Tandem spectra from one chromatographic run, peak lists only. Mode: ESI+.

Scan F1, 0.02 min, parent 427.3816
56.9850 (15), 72.0060 (4), 121.1110 (13), 122.1131 (7), 139.1590 (31), 140.1301 (15), 185.0620 (23), 186.0540 (17), 203.1730 (100), 204.1680 (62)

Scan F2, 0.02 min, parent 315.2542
55.9440 (9), 56.9221 (40), 68.9910 (10), 71.0651 (26), 81.1120 (39), 81.9590 (6), 83.0180 (6), 91.0321 (59), 92.0980 (26), 93.1020 (21), 95.1170 (13), 97.0220 (17), 105.0701 (9), 107.1000 (9), 111.1500 (15), 121.1150 (71), 139.1100 (100), 148.9780 (52), 149.9010 (18), 151.0090 (16), 157.0400 (8), 159.1150 (10), 167.1750 (10), 185.1300 (21), 203.0910 (98), 225.0750 (20), 226.0670 (44), 226.9320 (13)

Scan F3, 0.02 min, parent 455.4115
92.9830 (5), 111.1330 (5), 143.0931 (5), 149.1360 (10), 167.0580 (8), 195.1631 (10), 202.1581 (4), 231.1640 (100), 296.3510 (4), 367.8871 (8), 383.7490 (8), 388.0500 (6), 420.1541 (5), 428.2130 (5), 437.3470 (11)

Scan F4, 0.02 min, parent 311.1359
57.0340 (5), 73.0641 (18), 83.0620 (4), 91.0900 (16), 221.0740 (81), 225.0600 (43), 227.0950 (5), 239.1171 (100)

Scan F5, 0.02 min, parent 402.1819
73.0180 (22), 74.0220 (5), 90.9950 (19), 99.0331 (71), 100.0580 (25), 129.1090 (7), 148.9741 (27), 149.9120 (15), 156.8710 (8), 167.1890 (28), 168.1201 (17), 171.0740 (30), 185.0640 (19), 221.1050 (41), 222.0470 (68), 225.0641 (89), 226.1040 (100), 226.9110 (18), 227.7590 (6), 228.0750 (11), 239.1040 (58), 240.0590 (79), 295.1611 (21), 296.0771 (96), 298.8720 (16), 299.3220 (15), 300.0060 (46), 314.2030 (20)

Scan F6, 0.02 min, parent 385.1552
73.0270 (13), 90.9881 (14), 92.9730 (6), 99.0251 (6), 149.0380 (24), 150.8570 (12), 166.8900 (23), 167.9500 (9), 168.9760 (11), 221.1380 (18), 222.1240 (9), 223.1781 (22), 224.9020 (30), 225.2091 (15), 225.8870 (9), 226.1990 (11), 227.0370 (100), 228.8630 (8), 229.1890 (8), 239.0961 (29), 240.1460 (13), 241.0760 (46), 283.0421 (9), 296.8651 (9), 297.2140 (8), 297.8970 (5), 299.0790 (21), 300.9510 (23)

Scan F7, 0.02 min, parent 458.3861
71.0440 (10), 94.9220 (16), 109.0391 (19), 127.1060 (100), 166.9851 (16), 180.9981 (49), 185.0370 (17), 199.0270 (27), 203.0421 (38), 209.1810 (13), 238.8680 (12), 265.7810 (21), 283.0940 (12), 307.0170 (10), 325.1960 (18), 327.3120 (16), 332.8670 (13), 346.2720 (12), 359.1310 (15), 368.2560 (15), 382.2270 (14), 383.9400 (12), 387.9751 (23), 398.3290 (19), 403.9651 (28), 423.6570 (11), 439.9860 (13), 440.3020 (21)

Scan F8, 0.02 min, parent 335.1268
57.0170 (25), 71.0771 (25), 84.9941 (25), 95.0131 (13), 115.9321 (14), 120.9771 (37), 123.0261 (32), 145.1450 (9), 146.9920 (10), 149.0140 (100), 152.8270 (7), 163.1581 (7), 165.0280 (7), 180.7880 (11), 200.9901 (14), 213.9620 (12), 214.9510 (15), 233.0621 (11), 240.8170 (7), 242.9951 (8), 247.1550 (16), 249.8980 (10), 256.9581 (9), 261.0810 (9), 271.2680 (17), 273.1660 (14), 306.9120 (13), 317.1100 (21)

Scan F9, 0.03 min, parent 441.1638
98.9750 (100), 352.1060 (44)

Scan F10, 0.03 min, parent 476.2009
73.0731 (20), 149.0660 (31), 150.0251 (29), 150.8220 (23), 167.0370 (28), 169.0891 (23), 221.1361 (19), 221.9790 (38), 224.1701 (34), 225.1910 (35), 225.8590 (20), 226.8990 (42), 227.9120 (32), 228.2150 (18), 239.0880 (56), 240.0380 (69), 240.9861 (35), 242.0740 (43), 296.0800 (38), 296.9880 (48), 298.0891 (39), 299.0391 (25), 300.0760 (47), 301.1190 (65), 302.0700 (50), 357.0481 (20), 370.9130 (28), 372.0431 (100)

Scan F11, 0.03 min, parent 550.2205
149.0511 (33), 150.0341 (24), 166.9581 (19), 169.0461 (16), 221.0520 (72), 222.0591 (92), 223.0430 (67), 224.1200 (28), 225.0050 (32), 226.1801 (27), 227.0891 (41), 227.9900 (23), 239.0600 (78), 240.1140 (100), 240.7860 (19), 241.1500 (64), 242.0370 (44), 296.0950 (35), 297.1011 (44), 298.0870 (16), 300.0540 (42), 300.9961 (19), 302.0570 (33), 356.1870 (17), 358.0691 (15), 370.1371 (21), 371.1350 (36), 372.1251 (61)

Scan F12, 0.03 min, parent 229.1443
42.9330 (5), 54.9501 (36), 56.9551 (13), 69.0330 (42), 81.1140 (9), 83.0560 (21), 85.1101 (6), 88.0550 (19), 89.0690 (7), 93.0411 (7), 95.1051 (20), 97.0120 (6), 98.9350 (5), 100.0201 (100), 101.0210 (13), 105.0200 (17), 107.9990 (89), 109.0461 (11), 111.1090 (8), 114.1000 (17), 115.0370 (18), 123.1341 (15), 129.1160 (5), 131.0861 (6), 150.9980 (32), 172.9510 (6), 183.2000 (6), 211.0210 (8)

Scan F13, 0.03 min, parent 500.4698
62.9330 (7), 65.0890 (11), 71.0841 (16), 73.9951 (100), 116.9030 (7), 133.0720 (13), 161.0810 (8), 175.2030 (9), 185.9611 (12), 202.9990 (8), 237.9950 (10), 247.1420 (9), 253.7210 (7), 269.1940 (12), 285.0690 (11), 318.8190 (8), 353.9130 (17), 364.7340 (14), 410.9980 (26), 415.8000 (14), 416.7081 (8), 432.0850 (7), 440.4961 (7), 446.2861 (9), 460.6591 (22), 463.6610 (17), 464.8130 (9), 478.9880 (16)

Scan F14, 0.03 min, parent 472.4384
81.0340 (29), 85.8871 (20), 98.9940 (20), 111.0170 (23), 132.8750 (27), 141.1591 (34), 175.2110 (16), 177.1400 (17), 181.9230 (18), 183.9690 (12), 198.9620 (14), 201.2420 (14), 211.2430 (22), 213.8550 (25), 221.0150 (14), 231.0410 (100), 310.7631 (21), 336.8150 (12), 350.9220 (14), 363.1910 (24), 372.4580 (13), 372.9420 (16), 409.8120 (14), 413.0820 (27), 418.9320 (14), 423.0110 (16), 442.4640 (18), 455.3350 (14)

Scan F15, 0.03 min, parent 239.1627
56.9950 (15), 58.9080 (5), 68.9710 (9), 71.0670 (7), 73.0311 (28), 83.0230 (9), 89.0491 (31), 91.0881 (73), 95.0460 (10), 97.0551 (9), 104.9900 (30), 107.0451 (5), 109.1250 (9), 112.9941 (4), 119.0841 (6), 121.0251 (5), 123.1160 (19), 133.1521 (6), 135.0091 (7), 137.1780 (7), 141.0601 (6), 161.1351 (4), 163.0160 (11), 193.1251 (8), 221.0310 (100)

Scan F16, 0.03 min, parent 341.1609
54.9471 (10), 72.9230 (100), 81.0660 (4), 90.9950 (91), 99.0350 (64), 323.0640 (5), 324.8410 (25), 325.2320 (12), 325.6520 (4)

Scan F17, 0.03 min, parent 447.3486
56.9300 (25), 71.0640 (53), 73.0060 (37), 73.9780 (8), 82.9340 (13), 84.0130 (8), 84.9391 (52), 85.9800 (11), 91.1091 (57), 98.8961 (24), 142.0670 (11), 148.9841 (100), 149.9760 (58), 150.9041 (8), 228.8471 (9), 240.8880 (10), 250.8191 (12), 275.7270 (13), 307.9310 (9), 326.8590 (8), 345.9310 (8), 357.1681 (9), 360.0511 (28), 360.9560 (19), 361.7520 (29), 362.1481 (48), 377.7690 (8), 418.7080 (8)

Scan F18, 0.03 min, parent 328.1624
57.0710 (7), 72.9770 (6), 91.0730 (7), 99.0810 (15), 153.0590 (6), 221.1250 (78), 225.0060 (37), 226.9821 (4), 234.0040 (5), 239.0441 (100), 310.1390 (4)

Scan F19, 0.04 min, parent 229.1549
42.9220 (4), 54.9671 (19), 57.0250 (6), 69.0530 (29), 71.0260 (4), 73.0980 (4), 82.9830 (7), 95.0500 (7), 96.9800 (5), 100.0891 (100), 104.9131 (6), 108.0630 (34), 109.1460 (6), 114.0980 (19), 115.0860 (12), 150.9470 (8)

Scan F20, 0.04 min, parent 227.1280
54.9491 (100), 55.9141 (47), 56.9711 (13), 59.9520 (16), 70.9570 (5), 72.9730 (14), 74.0380 (8), 83.0390 (35), 84.0821 (30), 86.1071 (6), 88.0081 (11), 95.0510 (6), 108.9631 (4), 199.9710 (7), 210.1180 (5), 218.1990 (5)

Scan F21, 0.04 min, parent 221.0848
44.9361 (4), 72.9810 (18), 75.0620 (10), 91.0780 (18), 93.0591 (9), 120.9921 (6), 149.0611 (100), 177.0750 (6), 208.9730 (9)

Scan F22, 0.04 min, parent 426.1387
65.0761 (7), 90.8760 (6), 99.0351 (13), 100.0770 (8), 101.0370 (17), 119.0631 (14), 125.0460 (7), 164.0150 (9), 209.9670 (14), 210.8780 (19), 217.0811 (10), 228.8970 (86), 246.9130 (20), 256.8311 (11), 268.2480 (12), 270.9550 (100), 281.8801 (8), 284.8660 (6), 289.9900 (8), 316.0061 (7), 318.1431 (17), 320.0740 (11), 321.2391 (7), 349.1090 (25), 380.1741 (13), 383.9380 (8), 398.1490 (8), 408.0570 (13)

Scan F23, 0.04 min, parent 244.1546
54.9261 (88), 73.0100 (27), 83.0701 (100), 84.9741 (5), 159.9260 (21), 187.9230 (5), 215.9881 (6), 226.1600 (6)

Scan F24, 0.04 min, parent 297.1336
57.0130 (17), 68.9600 (11), 71.0350 (11), 73.0081 (26), 74.0500 (4), 75.0490 (6), 80.9990 (13), 83.0980 (6), 85.1020 (6), 90.9840 (26), 92.0680 (4), 92.9581 (8), 95.0210 (5), 97.1311 (7), 111.0491 (7), 121.0360 (6), 225.0180 (35), 226.0761 (18), 226.9780 (100), 229.0860 (12), 280.9050 (9), 282.7500 (5), 283.0980 (9)

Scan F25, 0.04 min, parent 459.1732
73.0251 (46), 91.0421 (17), 149.0280 (89), 149.9940 (31), 166.9700 (55), 168.0030 (30), 221.0550 (45), 222.0700 (49), 225.0620 (100), 225.9870 (99), 226.9890 (8), 227.8720 (11), 239.0461 (76), 240.0560 (84), 281.1660 (6), 281.9581 (14), 295.0260 (14), 296.0980 (29), 298.7410 (30), 299.1641 (28), 300.0020 (96), 326.0560 (8), 356.2360 (8), 368.0361 (6), 369.0250 (6), 370.0500 (25), 384.8990 (7), 391.8331 (6)

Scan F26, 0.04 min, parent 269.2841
54.9021 (32), 56.9650 (7), 81.0500 (5), 99.0360 (100)

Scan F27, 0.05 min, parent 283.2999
88.0220 (39), 142.1051 (100)

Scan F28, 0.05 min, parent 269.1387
54.9400 (32), 56.9111 (22), 60.0350 (4), 68.9490 (9), 71.0060 (23), 81.0811 (4), 82.0870 (4), 84.1211 (5), 88.1211 (16), 95.0721 (11), 99.0301 (100), 100.1020 (46), 103.0460 (4), 105.1451 (6), 109.0551 (8), 125.0971 (8), 128.9580 (4), 149.1210 (4), 157.8640 (6), 158.1680 (17), 228.9270 (5), 230.1140 (4), 235.1250 (5), 241.9250 (9), 251.9790 (8), 252.9730 (5)

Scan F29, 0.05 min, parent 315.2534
54.9100 (79), 55.9231 (27), 56.8970 (100), 68.9130 (31), 71.0770 (50), 80.9350 (74), 92.0260 (87), 92.9721 (26), 95.0320 (34), 121.1330 (36), 122.1421 (55), 123.0331 (49), 136.9781 (27), 139.1461 (85), 139.8250 (24), 140.1790 (68), 149.0620 (49), 149.9481 (63), 151.0041 (40), 165.1060 (33), 185.1061 (35), 203.1130 (54), 203.9971 (50), 227.0771 (33), 231.2191 (35), 257.1010 (26), 260.2961 (35), 280.1840 (27)

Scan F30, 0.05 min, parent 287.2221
54.9200 (16), 57.0001 (22), 64.9620 (16), 69.0640 (48), 70.9000 (10), 72.9870 (5), 81.0810 (13), 83.0880 (7), 85.0291 (9), 95.1271 (7), 97.0620 (13), 99.0380 (100), 109.0910 (10), 119.0380 (6), 121.0810 (8), 125.0860 (13), 132.9751 (7), 143.0980 (5), 145.0240 (9), 147.1361 (6), 156.9071 (12), 159.0521 (7), 161.0160 (11), 171.2060 (6), 175.0690 (18), 219.0310 (6), 227.9561 (5), 269.1241 (26)

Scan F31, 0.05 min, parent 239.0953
44.9021 (28), 56.9690 (17), 58.9830 (11), 60.9641 (11), 73.0470 (44), 80.9370 (22), 88.0460 (11), 89.0140 (25), 91.0290 (40), 91.9611 (21), 102.9690 (11), 104.8960 (11), 107.0670 (11), 114.0710 (11), 138.1330 (9), 139.9310 (7), 146.9760 (9), 176.8270 (8), 177.9230 (7), 180.1690 (8), 183.8540 (8), 193.9370 (14), 195.2020 (11), 197.0321 (11), 198.1441 (9), 212.0531 (23), 214.1371 (11), 222.0260 (100)

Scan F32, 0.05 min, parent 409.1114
56.9421 (10), 59.0620 (5), 71.0541 (4), 83.0170 (5), 91.0240 (7), 98.9681 (8), 101.0930 (6), 160.8580 (4), 163.0941 (5), 167.1110 (6), 228.9890 (100), 231.0051 (10), 251.1481 (6), 269.7240 (6), 270.9040 (41), 271.2350 (27), 279.0381 (4), 280.1821 (7), 289.0171 (11), 292.8870 (7), 308.3381 (6), 315.2790 (5), 322.8071 (7), 352.8481 (5), 389.1140 (5), 391.0871 (7), 394.9940 (5)

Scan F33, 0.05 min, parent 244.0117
54.9431 (52), 55.9430 (30), 56.9891 (37), 69.0841 (20), 72.9030 (23), 83.0061 (46), 84.0650 (70), 87.0860 (19), 93.1311 (19), 97.1110 (20), 99.0760 (91), 100.9811 (32), 107.0071 (28), 111.0691 (39), 114.0451 (17), 115.1100 (31), 123.1091 (21), 140.0150 (24), 144.8780 (55), 146.9990 (27), 149.0720 (26), 161.0180 (70), 162.9901 (70), 189.1110 (20), 204.0111 (35), 217.0360 (53), 222.1140 (100), 227.1491 (20)

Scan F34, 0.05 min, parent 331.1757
91.0490 (13), 99.0061 (100), 107.9830 (11), 117.1180 (4), 149.0010 (7), 175.1070 (5), 177.0450 (8), 229.1320 (6), 271.0590 (6), 312.9480 (6)

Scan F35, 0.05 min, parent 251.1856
56.9911 (51), 58.9080 (100), 59.8881 (26), 85.0110 (15), 86.9830 (8), 94.8550 (10), 96.0351 (11), 101.1150 (32), 102.9380 (9), 105.0930 (6), 114.0910 (7), 121.1170 (10), 122.9660 (6), 140.0270 (12), 149.0171 (22), 150.0481 (17), 151.1001 (7), 154.1860 (7), 164.1250 (6), 191.0160 (31), 192.1661 (16), 195.0941 (7), 196.1740 (50), 206.0730 (6), 216.9931 (11), 224.0220 (14), 233.9390 (11), 235.1160 (98)

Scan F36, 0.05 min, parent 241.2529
54.9571 (23), 56.9950 (100), 66.9520 (11), 69.0160 (45), 70.9631 (14), 73.0980 (18), 80.9500 (15), 83.1190 (56), 85.0821 (33), 92.9940 (13), 95.0640 (39), 97.1010 (28), 101.0571 (13), 105.0410 (42), 107.0051 (16), 108.9560 (18), 113.8940 (21), 121.1130 (14), 123.0620 (22), 149.0101 (13), 153.0410 (13), 162.9851 (18), 184.9180 (12), 195.0120 (11), 199.1151 (13), 213.0450 (20), 214.8241 (12), 223.1380 (63)

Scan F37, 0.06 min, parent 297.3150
54.9360 (24), 56.8991 (25), 68.9901 (16), 71.0761 (13), 73.0280 (25), 75.0680 (6), 79.0460 (4), 80.9990 (10), 83.0660 (8), 85.0790 (11), 91.0760 (25), 93.0790 (12), 94.9791 (4), 97.1020 (13), 111.1400 (9), 121.0461 (5), 225.0641 (25), 226.0940 (24), 227.0600 (100), 229.0960 (12), 281.0301 (7), 283.0601 (13)

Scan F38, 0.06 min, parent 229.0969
54.9100 (15), 56.9030 (10), 66.8970 (6), 69.0480 (31), 71.0420 (5), 80.9871 (5), 83.0420 (12), 95.0930 (10), 98.9340 (6), 100.0861 (100), 101.0440 (7), 108.0461 (38), 111.0021 (7), 114.0430 (19), 115.1330 (12), 147.0940 (4), 151.0840 (14), 173.1610 (4), 183.1091 (5)

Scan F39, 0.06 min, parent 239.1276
55.0301 (7), 56.9480 (21), 58.9681 (12), 68.9350 (9), 71.0481 (8), 72.9471 (46), 81.0860 (7), 84.9530 (5), 89.1090 (35), 91.0510 (84), 93.0461 (5), 95.0691 (12), 97.1021 (7), 104.9610 (33), 107.0030 (10), 109.0530 (11), 111.1530 (5), 119.0870 (17), 121.1560 (6), 123.0810 (20), 133.0571 (10), 137.1080 (6), 149.0330 (11), 164.9440 (7), 169.0120 (6), 193.0730 (6), 202.9690 (5), 221.0510 (100)

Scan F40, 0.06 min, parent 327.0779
73.0980 (7), 90.9591 (9), 98.9960 (17), 154.0861 (4), 221.0420 (79), 224.7430 (12), 225.0970 (19), 227.0181 (5), 234.0970 (8), 238.9560 (100)

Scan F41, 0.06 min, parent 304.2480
54.9430 (5), 69.0250 (35), 81.0220 (5), 111.1200 (100), 113.0270 (17), 287.0610 (4)

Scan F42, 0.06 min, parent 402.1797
56.9131 (39), 64.9201 (20), 71.0151 (29), 90.8900 (24), 127.1120 (12), 149.0630 (42), 150.1870 (16), 198.8750 (13), 222.0361 (37), 222.9770 (44), 224.1440 (37), 224.9860 (42), 226.0311 (62), 227.0410 (100), 227.7790 (16), 228.1340 (50), 229.7521 (13), 239.9701 (38), 241.2490 (16), 242.1470 (38), 283.9340 (15), 296.2060 (20), 297.0391 (15), 298.0851 (90), 299.2570 (18), 301.2180 (14), 316.0811 (33), 347.0171 (16)

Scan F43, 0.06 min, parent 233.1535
54.9710 (39), 56.8900 (100), 58.9590 (99), 69.0520 (51), 70.8980 (30), 81.0910 (38), 94.9980 (54), 96.8960 (21), 100.9640 (28), 105.1010 (40), 107.0101 (19), 116.0120 (20), 117.1050 (31), 119.1191 (47), 135.1620 (46), 145.1030 (22), 149.1581 (23), 149.8140 (20), 158.8290 (25), 159.1720 (23), 163.1630 (35), 172.8350 (29), 173.1560 (18), 175.1960 (37), 187.1201 (31), 205.2480 (23), 215.0300 (58), 217.9900 (18)

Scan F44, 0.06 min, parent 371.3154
56.9521 (8), 71.0730 (9), 73.0420 (67), 75.0341 (16), 91.0130 (78), 93.0170 (20), 101.1270 (15), 102.0270 (8), 111.0760 (17), 112.1020 (14), 128.9861 (39), 129.9861 (12), 146.9290 (9), 148.0561 (7), 148.9990 (18), 151.0051 (10), 169.1250 (8), 245.2320 (6), 268.8451 (7), 270.8600 (8), 284.9200 (44), 285.7970 (13), 286.9940 (100), 301.0570 (17), 302.0040 (10), 303.1261 (10), 355.0491 (28), 357.0160 (53)

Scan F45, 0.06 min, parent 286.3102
54.9990 (11), 57.0801 (100), 67.0331 (6), 69.0610 (16), 71.0931 (22), 82.0590 (6), 83.0970 (15), 95.0621 (9), 98.9860 (13), 111.0430 (16), 121.1160 (5), 125.0950 (8), 135.0100 (13), 137.0550 (6), 145.0140 (10), 152.8520 (6), 160.9951 (15), 162.9050 (9), 167.0331 (8), 170.0760 (8), 176.9520 (6), 178.0151 (8), 213.8020 (6), 217.0950 (12), 219.2180 (6), 240.1400 (5), 269.1451 (6), 270.0880 (28)

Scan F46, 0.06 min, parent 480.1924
148.9860 (37), 151.1140 (20), 167.0860 (22), 168.9561 (16), 211.0841 (19), 223.0200 (100), 224.1320 (15), 225.2090 (54), 226.9100 (33), 227.7551 (33), 229.9990 (26), 238.9520 (26), 241.0640 (69), 242.8740 (25), 255.0161 (13), 275.7551 (13), 285.0400 (33), 296.7541 (19), 297.1660 (71), 298.3440 (13), 298.8930 (26), 301.1800 (72), 303.1001 (25), 343.7050 (14), 358.0441 (20), 373.0150 (58), 401.6630 (17), 461.8710 (16)

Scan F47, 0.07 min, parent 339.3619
57.0000 (100), 68.9700 (53), 71.0570 (40), 83.0070 (19), 85.0511 (30), 97.1231 (52), 98.0690 (10), 101.0111 (23), 121.0700 (18), 123.0321 (29), 127.1101 (11), 131.1190 (10), 137.1270 (18), 148.8951 (13), 176.9630 (15), 185.0951 (12), 203.0770 (21), 207.2650 (16), 223.0080 (15), 228.8970 (18), 235.1471 (18), 236.9041 (9), 243.0941 (12), 247.1610 (31), 261.2220 (20), 265.1741 (13), 267.0751 (10), 321.1570 (24)

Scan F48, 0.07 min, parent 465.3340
73.0430 (5), 91.0600 (27), 92.0100 (10), 150.9500 (6), 167.0810 (4), 169.0000 (5), 172.0071 (5), 202.9580 (5), 204.0271 (5), 222.1670 (6), 226.1331 (5), 245.0181 (4), 251.7200 (5), 322.1890 (4), 327.2491 (5), 356.7591 (5), 359.0650 (9), 359.9990 (44), 360.7620 (8), 361.1281 (27), 361.9370 (100), 362.2950 (47), 366.7640 (4), 370.6560 (6), 432.0230 (24), 445.1970 (4), 448.1000 (5)

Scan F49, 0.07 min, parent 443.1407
56.9640 (6), 71.0210 (12), 139.0440 (15), 185.0480 (27), 203.1541 (100)

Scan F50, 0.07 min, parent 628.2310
73.0810 (15), 91.1120 (17), 92.0581 (26), 149.1371 (30), 167.0791 (40), 173.0420 (16), 222.0480 (30), 223.0550 (52), 225.1090 (76), 227.0690 (100), 227.8851 (37), 239.0910 (66), 241.0770 (63), 242.0410 (18), 284.9210 (18), 296.1311 (31), 297.0451 (38), 299.0301 (29), 301.0860 (19), 301.9060 (36), 315.0600 (15), 355.0840 (22), 371.0490 (24), 372.0150 (36), 391.3960 (15), 424.2291 (18), 508.3451 (17), 509.9710 (17)

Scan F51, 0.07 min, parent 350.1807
57.0071 (20), 64.9111 (31), 84.9990 (15), 99.1090 (100), 105.0330 (12), 111.0251 (17), 112.9500 (42), 116.9590 (22), 134.0030 (20), 144.1370 (19), 144.8400 (22), 147.0540 (51), 148.1721 (73), 170.8430 (15), 171.1520 (32), 234.9950 (13), 252.7210 (15), 259.9560 (30), 261.1450 (12), 274.1911 (13), 281.9821 (35), 287.2540 (13), 287.9600 (13), 292.2100 (21), 305.1081 (27), 314.9790 (13), 332.1190 (34), 333.1060 (21)

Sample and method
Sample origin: Homo sapiens
Acquired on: Orbitrap Eclipse
Study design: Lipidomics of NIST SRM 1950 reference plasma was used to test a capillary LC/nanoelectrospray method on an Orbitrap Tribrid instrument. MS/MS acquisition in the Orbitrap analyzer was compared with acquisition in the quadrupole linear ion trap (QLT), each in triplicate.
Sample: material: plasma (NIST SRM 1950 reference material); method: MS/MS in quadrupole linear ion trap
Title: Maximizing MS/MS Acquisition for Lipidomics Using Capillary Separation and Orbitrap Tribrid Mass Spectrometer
